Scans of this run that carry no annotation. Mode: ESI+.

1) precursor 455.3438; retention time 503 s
121.1024 11, 149.1339 6, 185.1355 5, 255.2166 8, 435.3328 8,
437.3487 12, 452.5277 25, 453.3465 15, 453.5266 23, 455.3414 100

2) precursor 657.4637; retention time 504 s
309.2822 1, 310.2854 1, 611.4123 1, 655.3978 1, 655.4398 1,
657.4637 100

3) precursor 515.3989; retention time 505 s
95.0869 2, 325.1985 2, 475.3263 2, 477.3415 7, 495.3562 3,
512.3641 3, 513.3212 4, 513.3663 13, 515.4004 100

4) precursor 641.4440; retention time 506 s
117.0922 1, 175.1341 1, 305.1592 1, 337.1102 1, 638.4230 1,
638.5999 1, 639.4276 3, 639.4984 1, 639.6085 1, 641.4450 100

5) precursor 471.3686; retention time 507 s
203.1827 5, 468.3550 6, 469.3675 10, 471.3717 100

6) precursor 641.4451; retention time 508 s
117.0929 1, 305.1614 1, 389.2564 1, 505.3417 1, 638.4303 1,
638.6003 1, 639.4333 1, 639.9017 1, 641.4451 100

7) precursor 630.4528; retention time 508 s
117.0931 51, 175.1362 39, 233.1788 17, 389.2580 25, 447.2966 22,
626.6125 17, 627.4384 41, 627.6096 100, 627.9297 22, 628.6187 27

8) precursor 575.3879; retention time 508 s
101.0617 4, 139.1139 4, 337.1131 5, 406.2262 5, 572.4133 9,
573.1807 6, 573.3510 5, 573.4086 11, 573.4449 12, 575.3876 100

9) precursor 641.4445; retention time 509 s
117.0924 1, 175.1345 1, 305.1625 1, 389.2582 1, 638.4272 1,
639.4261 1, 641.4444 100

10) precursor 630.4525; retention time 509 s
117.0931 85, 175.1353 70, 233.1786 33, 389.2541 41, 447.3000 46,
505.3422 43, 563.3859 31, 621.4266 30, 627.4406 44, 627.6086 100

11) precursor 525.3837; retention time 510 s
184.8903 1, 211.0978 4, 267.1219 2, 313.2799 2, 506.4445 1,
522.3632 2, 522.6061 3, 523.3669 26, 523.6004 1, 525.3840 100

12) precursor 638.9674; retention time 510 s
117.0922 100, 175.1355 84, 233.1794 37, 389.2578 55, 447.2952 69,
505.3404 41, 563.3842 39, 621.4247 48, 636.5818 46, 637.4005 34

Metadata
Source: Homo sapiens
MS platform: impact
Sample: material: Stool; method: C18 RP-UHPLC, positive mode, Bruker Maxis Impact
Project: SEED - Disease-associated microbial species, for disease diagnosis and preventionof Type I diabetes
